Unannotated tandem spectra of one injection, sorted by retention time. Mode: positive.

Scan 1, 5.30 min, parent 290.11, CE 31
over 50% | 273.07
15 to 50% | 272.28
up to 15% | 214.98	227.98	229.02	243.08	244.11	255.04	257.10	258.18	259.08	271.13

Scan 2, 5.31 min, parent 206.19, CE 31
over 50% | 191.15

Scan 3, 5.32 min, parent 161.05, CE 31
over 50% | 129.07
up to 15% | 117.05	128.02	142.11	143.06

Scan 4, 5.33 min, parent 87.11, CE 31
over 50% | 55.14	69.12
up to 15% | 57.19

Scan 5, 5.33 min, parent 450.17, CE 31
over 50% | 432.93
15 to 50% | 145.18	288.97
up to 15% | 144.53	216.82	288.32	360.96

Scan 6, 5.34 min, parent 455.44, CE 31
over 50% | 437.09
15 to 50% | 383.35	408.65	422.27	423.15	426.65	440.73	445.49	455.34
up to 15% | 135.19	181.42	189.29	238.81	274.17	281.13	291.87	319.53	335.84	337.21	338.22	356.20	362.37	382.03	388.36	401.11	409.29	410.41	424.39	431.69	438.14

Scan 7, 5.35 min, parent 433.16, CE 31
over 50% | 401.25	415.36	417.75
15 to 50% | 144.93	291.14	319.23	373.00	387.26	390.78	400.34	402.07	403.16	406.55	414.21	418.96	420.61	423.78
up to 15% | 178.98	210.31	216.51	264.26	279.24	281.10	289.17	308.29	309.06	333.96	363.30	372.29	374.01	377.37	383.38	396.21	397.37	405.13	413.19

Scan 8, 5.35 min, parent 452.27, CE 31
over 50% | 434.00
15 to 50% | 289.91
up to 15% | 145.07	146.06	216.87	217.76	289.00	362.03	433.34	435.02

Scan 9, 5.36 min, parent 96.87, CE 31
over 50% | 55.05
15 to 50% | 68.96

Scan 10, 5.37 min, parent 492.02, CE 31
over 50% | 381.31	459.22	474.39
15 to 50% | 335.21	427.04	432.33	460.36	473.18	481.50	483.13
up to 15% | 214.80	243.18	254.19	303.30	305.15	317.64	347.49	348.55	356.41	413.13	416.51	419.42	420.62	421.56	423.18	429.42	433.47	435.24	444.60	445.69	461.59	462.79	471.73	475.65	482.53	490.48

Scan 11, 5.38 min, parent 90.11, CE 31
over 50% | 61.85	72.13
up to 15% | 60.93

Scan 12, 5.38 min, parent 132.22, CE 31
over 50% | 86.13
up to 15% | 89.09

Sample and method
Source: Rattus norvegicus
Instrument: Thermo Q Exactive Orbitrap
Method: positive mode, reversed phase C18-PFP
Material: brain tissue
Sample: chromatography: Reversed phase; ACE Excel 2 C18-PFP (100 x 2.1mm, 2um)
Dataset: Cocaine administration and withdrawal
